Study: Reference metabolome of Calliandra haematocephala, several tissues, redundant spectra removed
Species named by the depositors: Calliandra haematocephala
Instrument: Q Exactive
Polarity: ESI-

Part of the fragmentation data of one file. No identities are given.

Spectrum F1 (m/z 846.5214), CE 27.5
61.988 : 10000, 80.965 : 1000

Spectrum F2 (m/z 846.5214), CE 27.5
61.988 : 10000, 80.965 : 1000

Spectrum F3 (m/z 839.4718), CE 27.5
61.988 : 10000, 78.959 : 1400, 80.965 : 1320, 176.848 : 890, 529.597 : 860, 543.430 : 840, 564.087 : 1090, 619.227 : 910,
669.124 : 1000, 684.689 : 940

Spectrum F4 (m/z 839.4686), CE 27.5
61.988 : 10000, 80.965 : 430

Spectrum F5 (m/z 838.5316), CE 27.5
61.988 : 10000, 78.959 : 980

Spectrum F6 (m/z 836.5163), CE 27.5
61.988 : 10000

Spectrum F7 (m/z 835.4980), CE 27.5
61.988 : 6099, 75.937 : 850, 83.059 : 890, 134.884 : 940, 171.103 : 960, 209.119 : 2000, 235.083 : 1060, 255.233 : 10000,
277.219 : 1300, 279.233 : 1120, 289.182 : 1580, 307.191 : 3779, 325.203 : 2260, 353.283 : 920, 442.444 : 1020, 466.971 : 970,
661.523 : 1080, 781.517 : 4250, 782.514 : 1331, 835.495 : 1851

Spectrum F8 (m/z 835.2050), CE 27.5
96.960 : 490, 107.014 : 790, 123.009 : 1000, 125.024 : 5498, 151.003 : 600, 167.035 : 400, 169.014 : 5542, 177.019 : 910,
293.070 : 480, 389.109 : 3589, 541.120 : 10000, 542.122 : 1600

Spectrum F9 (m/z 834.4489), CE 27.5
61.988 : 10000

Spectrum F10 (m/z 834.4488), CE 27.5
61.988 : 10000

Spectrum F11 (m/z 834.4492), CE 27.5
61.988 : 10000

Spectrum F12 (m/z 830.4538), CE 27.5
61.988 : 10000

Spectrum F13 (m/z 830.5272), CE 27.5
61.988 : 10000, 80.965 : 690

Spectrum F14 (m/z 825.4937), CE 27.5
61.988 : 10000, 64.949 : 1740, 78.959 : 2130, 80.965 : 3091, 175.031 : 2180, 191.780 : 1630, 196.894 : 6509, 277.217 : 4360,
291.197 : 4939, 445.901 : 1780, 738.254 : 1949, 744.122 : 1899

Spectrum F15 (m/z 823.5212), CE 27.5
111.082 : 1610, 195.139 : 1040, 247.207 : 480, 291.197 : 10000, 292.200 : 800

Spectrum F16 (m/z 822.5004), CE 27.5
61.988 : 10000

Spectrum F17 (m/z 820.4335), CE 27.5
61.988 : 10000

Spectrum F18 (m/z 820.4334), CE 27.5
61.988 : 10000, 293.212 : 590

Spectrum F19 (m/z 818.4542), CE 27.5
61.988 : 10000, 289.181 : 450, 293.212 : 980, 307.191 : 440

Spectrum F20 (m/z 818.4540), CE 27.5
61.988 : 10000

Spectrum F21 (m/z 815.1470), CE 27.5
125.024 : 4951, 161.024 : 860, 169.014 : 10000, 177.019 : 760, 189.019 : 410, 217.014 : 520, 321.024 : 1010, 331.082 : 880,
493.114 : 680, 511.125 : 620, 663.136 : 450

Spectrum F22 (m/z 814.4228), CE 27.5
61.988 : 10000

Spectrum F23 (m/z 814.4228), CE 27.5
61.988 : 10000

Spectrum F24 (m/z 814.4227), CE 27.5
61.988 : 10000

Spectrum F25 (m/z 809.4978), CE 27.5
61.988 : 10000, 78.959 : 5176, 196.894 : 6704, 277.218 : 5957

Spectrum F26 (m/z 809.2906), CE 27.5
99.926 : 1030, 116.929 : 10000, 117.019 : 670, 117.929 : 580

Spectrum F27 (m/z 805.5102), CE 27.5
61.988 : 510, 195.139 : 770, 223.134 : 500, 253.093 : 1660, 275.201 : 560, 291.196 : 500, 292.200 : 420, 293.212 : 10000,
294.215 : 1210

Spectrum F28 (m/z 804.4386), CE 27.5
61.988 : 10000

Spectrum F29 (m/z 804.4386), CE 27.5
61.988 : 10000

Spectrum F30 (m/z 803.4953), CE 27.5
59.014 : 490, 61.988 : 1040, 71.014 : 420, 82.954 : 410, 109.066 : 460, 235.082 : 660, 253.093 : 1140, 277.217 : 10000,
278.221 : 960, 289.181 : 6709, 290.185 : 610, 307.191 : 550

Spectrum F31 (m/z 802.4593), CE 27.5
61.988 : 10000, 277.217 : 1300, 289.181 : 1980

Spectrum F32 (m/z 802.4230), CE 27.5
61.988 : 10000

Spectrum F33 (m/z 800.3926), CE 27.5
61.988 : 10000

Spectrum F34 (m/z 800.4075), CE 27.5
61.988 : 10000

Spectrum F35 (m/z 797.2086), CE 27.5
88.988 : 460, 125.024 : 7451, 137.024 : 2380, 161.024 : 1260, 169.014 : 10000, 170.018 : 420, 299.055 : 610, 465.155 : 540,
627.187 : 420

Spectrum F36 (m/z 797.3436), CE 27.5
60.993 : 1790, 61.988 : 500, 88.988 : 10000, 89.024 : 430

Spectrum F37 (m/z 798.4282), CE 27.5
61.988 : 10000

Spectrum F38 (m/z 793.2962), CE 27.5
99.926 : 1200, 116.929 : 10000, 117.019 : 400, 117.929 : 650

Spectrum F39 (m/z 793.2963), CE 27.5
99.926 : 1220, 116.929 : 10000, 117.019 : 730, 117.929 : 560

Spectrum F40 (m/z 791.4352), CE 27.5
55.070 : 570, 61.988 : 10000, 78.959 : 2380, 97.000 : 570, 152.996 : 630, 157.116 : 790, 209.118 : 2520, 277.217 : 2900,
482.022 : 750, 647.255 : 900
